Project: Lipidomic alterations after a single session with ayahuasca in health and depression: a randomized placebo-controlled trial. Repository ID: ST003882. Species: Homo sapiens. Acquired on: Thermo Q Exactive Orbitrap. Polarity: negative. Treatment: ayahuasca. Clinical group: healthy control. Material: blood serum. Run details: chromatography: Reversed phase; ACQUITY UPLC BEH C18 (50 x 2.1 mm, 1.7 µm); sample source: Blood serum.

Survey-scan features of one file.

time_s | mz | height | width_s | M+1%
665 | 889.5130 | 3.1e5 | 8 | -
665 | 275.0263 | 3.0e5 | 4 | -
665 | 543.2302 | 2.9e5 | 14 | -
665 | 264.1606 | 2.6e5 | 6 | -
665 | 403.2704 | 2.3e5 | 14 | -
665 | 213.1135 | 1.9e5 | 8 | -
666 | 839.5744 | 4.1e5 | 19 | -
666 | 101.0608 | 2.4e5 | 6 | -
666 | 373.2232 | 2.2e5 | 6 | -
666 | 718.7169 | 4.8e5 | 9 | -
666 | 257.0521 | 2.6e5 | 42 | -
666 | 853.5357 | 2.3e5 | 6 | -
667 | 749.5527 | 5.0e5 | 5 | 68
667 | 859.5678 | 4.6e5 | 16 | -
667 | 603.2516 | 3.2e5 | 11 | -
667 | 359.2079 | 2.8e5 | 6 | -
667 | 285.2709 | 2.6e5 | 12 | -
667 | 313.2385 | 2.4e5 | 5 | -
667 | 447.2241 | 2.0e5 | 17 | -
667 | 919.5682 | 1.9e5 | 6 | -
668 | 198.0481 | 5.6e5 | 99 | -
668 | 980.5635 | 4.3e5 | 13 | -
668 | 701.5944 | 3.8e5 | 23 | -
668 | 1063.5739 | 2.7e5 | 9 | -
668 | 879.5291 | 2.6e5 | 5 | -
668 | 475.2553 | 2.4e5 | 14 | -
669 | 760.7636 | 3.8e5 | 9 | -
669 | 740.5241 | 3.3e5 | 9 | -
669 | 323.2208 | 2.7e5 | 22 | -
669 | 200.1737 | 2.4e5 | 12 | -
669 | 285.1349 | 2.3e5 | 9 | -
669 | 408.1905 | 2.1e5 | 6 | -
669 | 1066.5492 | 1.8e5 | 3 | -
669 | 937.5957 | 2.7e5 | 12 | -
669 | 1112.5703 | 2.4e5 | 14 | -
669 | 140.9725 | 2.0e5 | 20 | -
670 | 305.1609 | 3.2e5 | 6 | -
670 | 133.9917 | 2.1e5 | 6 | -
670 | 399.2027 | 1.9e5 | 6 | -
671 | 981.5620 | 5.1e5 | 11 | 50
671 | 1003.5530 | 4.8e5 | 15 | 71
671 | 619.3006 | 3.0e5 | 8 | -
671 | 381.2625 | 2.7e5 | 16 | -
671 | 375.2391 | 2.5e5 | 22 | -
671 | 184.0979 | 2.3e5 | 9 | -
671 | 764.5235 | 2.3e5 | 5 | -
671 | 831.8171 | 2.3e5 | 6 | -
671 | 987.5989 | 5.3e5 | 18 | -
671 | 217.0139 | 4.5e5 | 12 | -
671 | 469.0294 | 3.2e5 | 65 | -
671 | 877.5308 | 2.9e5 | 16 | -
671 | 333.1922 | 2.6e5 | 9 | -
671 | 834.5460 | 2.6e5 | 9 | -
671 | 615.2695 | 2.4e5 | 5 | -
671 | 180.0667 | 2.4e5 | 9 | -
671 | 209.0672 | 2.1e5 | 15 | -
671 | 911.6148 | 2.0e5 | 9 | -
671 | 141.0619 | 1.9e5 | 13 | -
671 | 854.5354 | 1.7e5 | 11 | -
672 | 782.5918 | 3.4e5 | 17 | -
672 | 875.5710 | 3.2e5 | 11 | -
672 | 951.5638 | 2.9e5 | 6 | -
672 | 702.5967 | 2.3e5 | 15 | -
672 | 327.1450 | 2.2e5 | 7 | -
673 | 840.5765 | 2.8e5 | 19 | -
673 | 150.0018 | 2.5e5 | 7 | -
673 | 112.0768 | 2.0e5 | 7 | -
674 | 909.5645 | 4.0e5 | 15 | -
674 | 881.6219 | 3.4e5 | 11 | 80
674 | 775.5396 | 3.3e5 | 11 | -
674 | 448.9968 | 2.3e5 | 3 | -
674 | 204.0000 | 2.0e5 | 6 | -
674 | 577.5930 | 5.5e5 | 9 | 43
674 | 747.5827 | 4.7e5 | 10 | -
674 | 801.8078 | 4.3e5 | 9 | -
674 | 1003.6065 | 3.7e5 | 11 | 86
674 | 717.5894 | 3.5e5 | 18 | -
674 | 399.2387 | 2.6e5 | 5 | -
674 | 1111.5697 | 2.5e5 | 7 | -
674 | 285.1711 | 2.0e5 | 10 | -
674 | 102.8500 | 1.9e5 | 12 | -
675 | 723.5159 | 5.2e5 | 9 | -
675 | 925.5781 | 3.6e5 | 19 | 85
675 | 1006.5824 | 3.5e5 | 12 | 79
675 | 1113.5686 | 2.7e5 | 10 | -
675 | 301.0781 | 2.5e5 | 6 | -
675 | 800.5563 | 2.4e5 | 12 | -
675 | 359.2441 | 2.3e5 | 5 | -
675 | 1076.5949 | 2.2e5 | 9 | -
675 | 216.9185 | 2.1e5 | 12 | -
675 | 199.0529 | 2.0e5 | 13 | -
676 | 896.6399 | 5.1e5 | 12 | 59
676 | 842.5926 | 3.7e5 | 22 | -
676 | 479.4838 | 3.6e5 | 11 | -
676 | 804.5161 | 3.1e5 | 5 | -
676 | 489.1913 | 2.1e5 | 6 | -
676 | 325.2008 | 1.8e5 | 11 | -
676 | 217.0134 | 4.1e5 | 11 | -
676 | 802.8104 | 3.0e5 | 9 | -
676 | 125.0432 | 2.9e5 | 65 | -
676 | 898.6108 | 2.7e5 | 7 | 71
676 | 301.0107 | 2.2e5 | 18 | -
677 | 871.5920 | 3.7e5 | 10 | -
677 | 756.5688 | 3.2e5 | 8 | -
677 | 232.9788 | 2.3e5 | 5 | -
678 | 841.5906 | 5.3e5 | 11 | -
678 | 931.6073 | 4.7e5 | 9 | -
678 | 979.6037 | 4.7e5 | 11 | -
678 | 799.5534 | 4.1e5 | 19 | -
678 | 873.5873 | 3.1e5 | 9 | -
678 | 1075.5917 | 2.9e5 | 12 | -
678 | 801.5525 | 2.7e5 | 14 | -
678 | 617.3227 | 2.7e5 | 6 | -
679 | 961.5520 | 4.1e5 | 12 | 77
679 | 280.9790 | 3.1e5 | 66 | -
679 | 457.9998 | 2.6e5 | 5 | -
679 | 700.6175 | 2.5e5 | 13 | -
679 | 621.0016 | 2.4e5 | 29 | -
679 | 155.1078 | 2.3e5 | 10 | -
679 | 224.0235 | 2.2e5 | 15 | -
679 | 425.3277 | 1.8e5 | 4 | -
680 | 820.5975 | 2.9e5 | 13 | -
680 | 216.9890 | 1.8e5 | 29 | -
681 | 980.6051 | 4.2e5 | 14 | 61
681 | 905.5856 | 3.8e5 | 12 | -
681 | 198.9755 | 2.5e5 | 11 | -
681 | 102.8510 | 1.9e5 | 7 | -
681 | 297.1349 | 1.7e5 | 7 | -
682 | 419.2653 | 2.8e5 | 6 | -
682 | 202.9970 | 2.5e5 | 32 | -
682 | 464.0158 | 2.3e5 | 24 | -
682 | 469.1580 | 1.9e5 | 6 | -
682 | 447.2241 | 1.9e5 | 6 | -
682 | 775.6868 | 3.8e5 | 11 | -
682 | 337.2053 | 2.2e5 | 13 | -
682 | 523.2562 | 2.1e5 | 9 | -
682 | 215.0100 | 1.9e5 | 5 | -
683 | 849.6313 | 4.3e5 | 17 | 77
683 | 843.8538 | 3.2e5 | 9 | 65
683 | 377.9667 | 2.1e5 | 4 | -
683 | 357.2285 | 1.8e5 | 6 | -
683 | 271.1555 | 1.5e5 | 4 | -
683 | 182.9886 | 1.5e5 | 7 | -
684 | 362.9820 | 3.1e5 | 90 | -
684 | 521.5304 | 3.5e5 | 12 | -
684 | 158.1267 | 3.3e5 | 124 | -
684 | 592.2820 | 2.0e5 | 3 | -
684 | 327.2180 | 1.8e5 | 10 | -
685 | 699.6151 | 3.9e5 | 19 | -
685 | 806.6192 | 3.7e5 | 21 | 70
685 | 487.2909 | 2.6e5 | 7 | -
685 | 489.1910 | 2.3e5 | 18 | -
685 | 555.3027 | 2.3e5 | 7 | -
685 | 125.0971 | 2.2e5 | 9 | -
685 | 517.2652 | 2.2e5 | 12 | -
685 | 144.1111 | 2.2e5 | 19 | -
685 | 353.1373 | 2.1e5 | 9 | -
686 | 885.9016 | 2.8e5 | 9 | -
686 | 209.9691 | 2.7e5 | 19 | -
686 | 253.1433 | 2.0e5 | 8 | -
686 | 475.1749 | 2.0e5 | 27 | -
687 | 183.1026 | 3.3e5 | 92 | -
687 | 627.0183 | 2.3e5 | 9 | -
687 | 355.2858 | 2.2e5 | 5 | -
687 | 467.2055 | 2.2e5 | 9 | -
687 | 385.2597 | 1.8e5 | 13 | -
687 | 675.7022 | 4.2e5 | 9 | 51
687 | 173.0042 | 3.3e5 | 45 | -
687 | 159.1027 | 1.8e5 | 7 | -
688 | 447.2714 | 2.2e5 | 7 | -
688 | 394.9766 | 2.1e5 | 12 | -
688 | 886.9037 | 1.9e5 | 4 | -
688 | 198.9756 | 1.9e5 | 16 | -
688 | 561.2886 | 1.9e5 | 4 | -
688 | 108.9965 | 1.8e5 | 8 | -
688 | 670.5739 | 1.8e5 | 6 | -
688 | 238.9896 | 1.8e5 | 4 | -
688 | 519.1493 | 1.7e5 | 13 | -
689 | 202.0293 | 2.9e5 | 5 | -
689 | 380.0329 | 1.9e5 | 8 | -
689 | 320.1101 | 1.4e5 | 4 | -
689 | 477.2704 | 3.1e5 | 40 | -
689 | 150.0019 | 2.2e5 | 62 | -
689 | 110.9758 | 1.7e5 | 9 | -
690 | 703.7337 | 4.0e5 | 6 | -
690 | 243.0874 | 2.3e5 | 21 | -
690 | 253.1076 | 2.2e5 | 18 | -
690 | 355.0109 | 1.9e5 | 17 | -
691 | 591.3182 | 5.0e5 | 9 | -
691 | 470.2799 | 3.5e5 | 27 | -
691 | 540.3465 | 3.0e5 | 12 | -
691 | 549.5616 | 2.9e5 | 14 | -
691 | 357.2284 | 2.0e5 | 23 | -
691 | 443.2287 | 2.0e5 | 11 | -
691 | 211.0977 | 2.0e5 | 17 | -
691 | 450.1985 | 2.0e5 | 13 | -
691 | 255.1604 | 1.8e5 | 10 | -
692 | 358.9619 | 2.8e5 | 65 | -
692 | 369.1280 | 2.2e5 | 8 | -
692 | 359.2441 | 1.8e5 | 12 | -
692 | 213.0770 | 1.7e5 | 9 | -
692 | 279.9180 | 3.7e5 | 8 | -
692 | 101.0608 | 2.2e5 | 27 | -
692 | 432.9509 | 2.1e5 | 13 | -
692 | 193.9621 | 1.7e5 | 9 | -
692 | 592.2812 | 1.5e5 | 5 | -
694 | 375.2028 | 4.3e5 | 93 | -
694 | 717.7495 | 4.2e5 | 9 | 52
694 | 112.0768 | 2.6e5 | 12 | -
694 | 377.2186 | 2.2e5 | 16 | -
694 | 209.0672 | 2.1e5 | 19 | -
694 | 269.1396 | 2.0e5 | 9 | -
694 | 311.1271 | 1.9e5 | 8 | -
694 | 387.2761 | 1.6e5 | 7 | -
694 | 229.1810 | 2.8e5 | 12 | -
694 | 475.2911 | 2.3e5 | 5 | -
694 | 281.1746 | 2.3e5 | 6 | -
694 | 848.6544 | 1.9e5 | 12 | -
695 | 745.7808 | 3.2e5 | 7 | -
695 | 515.3004 | 2.7e5 | 17 | -
695 | 282.2523 | 1.8e5 | 12 | -
696 | 222.9522 | 1.8e5 | 6 | -
696 | 117.0557 | 1.5e5 | 5 | -
697 | 847.6522 | 2.8e5 | 14 | -
697 | 135.0452 | 2.5e5 | 45 | -
697 | 214.1532 | 2.4e5 | 43 | -
697 | 383.1437 | 2.4e5 | 20 | -
697 | 441.0181 | 2.1e5 | 10 | -
697 | 523.2558 | 2.0e5 | 5 | -
697 | 335.1268 | 1.9e5 | 4 | -
697 | 519.2407 | 1.6e5 | 12 | -
697 | 317.1968 | 4.6e5 | 90 | -
697 | 363.2028 | 4.0e5 | 80 | -
697 | 347.1714 | 3.6e5 | 122 | -
697 | 531.2824 | 3.0e5 | 88 | -
697 | 577.5930 | 2.5e5 | 14 | -
697 | 495.4420 | 2.1e5 | 9 | -
697 | 369.1281 | 2.1e5 | 10 | -
697 | 199.0528 | 2.0e5 | 6 | -
697 | 431.1922 | 1.9e5 | 16 | -
698 | 303.1450 | 3.3e5 | 105 | -
698 | 473.2823 | 3.2e5 | 12 | -
698 | 759.7964 | 3.0e5 | 6 | -
698 | 760.7997 | 2.8e5 | 4 | -
698 | 227.0538 | 2.6e5 | 12 | -
698 | 485.3088 | 2.6e5 | 12 | -
698 | 283.1185 | 2.4e5 | 12 | -
698 | 501.2708 | 2.2e5 | 15 | -
698 | 203.0926 | 2.2e5 | 9 | -
698 | 340.2939 | 2.1e5 | 7 | -
698 | 746.7840 | 2.0e5 | 6 | -
698 | 320.1101 | 1.9e5 | 4 | -
698 | 108.9965 | 1.9e5 | 7 | -
698 | 214.1087 | 1.8e5 | 4 | -
698 | 499.2912 | 1.7e5 | 8 | -
698 | 353.2697 | 1.7e5 | 6 | -
699 | 194.9887 | 2.9e5 | 37 | -
699 | 491.2484 | 2.2e5 | 8 | -
699 | 170.9113 | 2.0e5 | 24 | -
699 | 443.3014 | 1.8e5 | 9 | -
699 | 380.1575 | 1.7e5 | 7 | -
700 | 141.0227 | 3.2e5 | 19 | -
700 | 451.2107 | 2.6e5 | 21 | -
700 | 471.2597 | 2.5e5 | 21 | -
700 | 591.6085 | 2.1e5 | 7 | -
700 | 447.2712 | 1.9e5 | 8 | -
700 | 561.2879 | 1.7e5 | 9 | -
700 | 339.1578 | 1.5e5 | 6 | -
701 | 422.3021 | 3.2e5 | 80 | -
701 | 475.2909 | 2.2e5 | 12 | -
701 | 687.5723 | 2.2e5 | 9 | -
702 | 309.2051 | 3.1e5 | 66 | -
702 | 338.2397 | 2.9e5 | 35 | -
702 | 787.8274 | 2.2e5 | 4 | -
702 | 415.2340 | 5.1e5 | 75 | -
702 | 465.4312 | 4.3e5 | 90 | -
702 | 459.3272 | 3.0e5 | 82 | -
702 | 373.2233 | 2.9e5 | 50 | -
702 | 517.3014 | 2.8e5 | 66 | -
702 | 669.2961 | 2.5e5 | 43 | -
702 | 394.2705 | 2.1e5 | 15 | -
702 | 411.1792 | 2.0e5 | 14 | -
703 | 790.5390 | 3.3e5 | 14 | -
703 | 327.1451 | 3.1e5 | 121 | -
703 | 447.2237 | 2.9e5 | 78 | -
703 | 409.4053 | 2.6e5 | 12 | -
703 | 243.1965 | 2.2e5 | 6 | -
703 | 283.2283 | 2.2e5 | 12 | -
703 | 281.1746 | 2.0e5 | 9 | -
703 | 467.3738 | 1.8e5 | 5 | -
703 | 203.0297 | 1.7e5 | 7 | -
703 | 214.1896 | 1.5e5 | 5 | -
704 | 345.1556 | 5.4e5 | 109 | -
704 | 445.2442 | 5.2e5 | 25 | -
704 | 371.2076 | 4.1e5 | 66 | -
704 | 429.2129 | 3.6e5 | 56 | -
704 | 401.1816 | 3.3e5 | 68 | -
704 | 489.2706 | 3.0e5 | 95 | -
704 | 1163.8958 | 2.7e5 | 9 | -
704 | 409.3322 | 2.4e5 | 50 | -
704 | 365.2363 | 2.4e5 | 27 | -
704 | 257.2396 | 2.3e5 | 25 | -
704 | 465.9869 | 2.1e5 | 7 | -
704 | 353.1735 | 2.1e5 | 6 | -
704 | 311.1501 | 2.0e5 | 6 | -
704 | 224.0233 | 1.7e5 | 5 | -
705 | 457.2810 | 3.0e5 | 43 | -
705 | 801.8422 | 2.6e5 | 6 | -
705 | 523.2560 | 2.3e5 | 9 | -
705 | 377.1822 | 2.2e5 | 13 | -
705 | 101.0608 | 2.0e5 | 11 | -
705 | 255.0878 | 2.0e5 | 6 | -
705 | 317.1244 | 1.8e5 | 8 | -
705 | 313.2024 | 1.7e5 | 5 | -
705 | 424.3880 | 1.6e5 | 7 | -
705 | 343.1399 | 2.4e5 | 38 | -
705 | 197.0820 | 2.4e5 | 33 | -
705 | 397.2237 | 2.0e5 | 5 | -
705 | 117.0557 | 1.6e5 | 6 | -
706 | 287.1866 | 4.0e5 | 96 | -
706 | 206.9946 | 3.0e5 | 109 | -
706 | 397.3322 | 2.3e5 | 70 | -
706 | 257.0520 | 2.2e5 | 6 | -
706 | 383.3168 | 2.1e5 | 14 | -
706 | 431.2651 | 2.1e5 | 17 | -
707 | 399.2388 | 3.8e5 | 95 | -
707 | 425.3275 | 2.8e5 | 85 | -
707 | 382.3411 | 2.4e5 | 27 | -
707 | 206.1551 | 2.2e5 | 17 | -
707 | 297.1346 | 2.1e5 | 35 | -
707 | 331.2129 | 1.5e5 | 4 | -
708 | 339.3267 | 4.3e5 | 75 | -
708 | 431.1918 | 2.0e5 | 4 | -
709 | 141.0223 | 2.7e5 | 9 | -
709 | 509.3538 | 2.4e5 | 37 | -
709 | 487.2546 | 2.3e5 | 50 | -
709 | 515.3223 | 1.6e5 | 6 | -
709 | 724.5285 | 1.6e5 | 5 | -
710 | 345.2283 | 3.8e5 | 114 | -
710 | 503.2863 | 3.1e5 | 103 | -
710 | 385.2234 | 2.1e5 | 5 | -
710 | 698.5132 | 2.1e5 | 13 | -
710 | 670.5737 | 2.1e5 | 17 | -
710 | 423.4209 | 1.9e5 | 10 | -
710 | 245.1758 | 1.9e5 | 7 | -
710 | 323.1264 | 1.8e5 | 6 | -
710 | 195.1027 | 1.6e5 | 7 | -
710 | 375.2389 | 3.1e5 | 69 | -
710 | 357.1559 | 2.3e5 | 32 | -
710 | 459.2238 | 2.3e5 | 35 | -
710 | 352.2131 | 2.1e5 | 27 | -
710 | 438.1984 | 1.9e5 | 5 | -
710 | 264.1608 | 1.8e5 | 12 | -
710 | 335.1268 | 1.8e5 | 12 | -
710 | 209.0672 | 1.7e5 | 7 | -
711 | 333.1920 | 3.1e5 | 60 | -
711 | 325.2009 | 2.8e5 | 80 | -
711 | 418.2155 | 2.4e5 | 12 | -
711 | 257.2396 | 2.4e5 | 25 | -
711 | 353.3062 | 2.2e5 | 21 | -
711 | 167.0714 | 1.7e5 | 11 | -
712 | 419.2284 | 4.0e5 | 45 | -
712 | 283.1186 | 2.6e5 | 31 | -
712 | 227.0536 | 2.6e5 | 12 | -
712 | 371.2440 | 2.4e5 | 6 | -
712 | 131.0713 | 2.2e5 | 8 | -
712 | 301.0107 | 1.8e5 | 7 | -
712 | 338.2397 | 3.3e5 | 60 | -
712 | 203.0927 | 2.8e5 | 14 | -
712 | 139.0765 | 2.7e5 | 65 | -
712 | 243.0873 | 2.2e5 | 6 | -
712 | 243.1966 | 2.2e5 | 6 | -
712 | 341.1604 | 2.1e5 | 23 | -
712 | 302.9990 | 2.0e5 | 11 | -
712 | 287.9943 | 1.9e5 | 8 | -
712 | 353.3426 | 1.7e5 | 4 | -
712 | 533.2963 | 1.7e5 | 7 | -
712 | 325.1420 | 1.7e5 | 13 | -
713 | 321.1555 | 2.9e5 | 93 | -
713 | 391.2339 | 1.9e5 | 12 | -
714 | 227.1654 | 5.5e5 | 87 | -
714 | 343.1763 | 4.3e5 | 106 | -
714 | 187.1340 | 2.9e5 | 111 | -
714 | 257.0519 | 2.4e5 | 9 | -
714 | 377.1819 | 2.0e5 | 4 | -
715 | 331.1764 | 5.7e5 | 96 | -
715 | 299.1865 | 4.2e5 | 115 | -
715 | 271.1917 | 3.6e5 | 103 | -
715 | 457.2450 | 3.5e5 | 78 | -
715 | 287.1502 | 3.1e5 | 111 | -
715 | 379.1976 | 2.9e5 | 72 | -
715 | 621.0012 | 2.5e5 | 21 | -
715 | 355.2854 | 2.5e5 | 83 | -
715 | 369.2646 | 2.0e5 | 14 | -
715 | 422.2050 | 1.9e5 | 5 | -
715 | 355.2127 | 1.8e5 | 19 | -
715 | 129.0307 | 1.6e5 | 6 | -
715 | 253.2174 | 5.0e5 | 84 | -
715 | 184.0979 | 3.8e5 | 94 | -
715 | 461.2759 | 3.1e5 | 77 | -
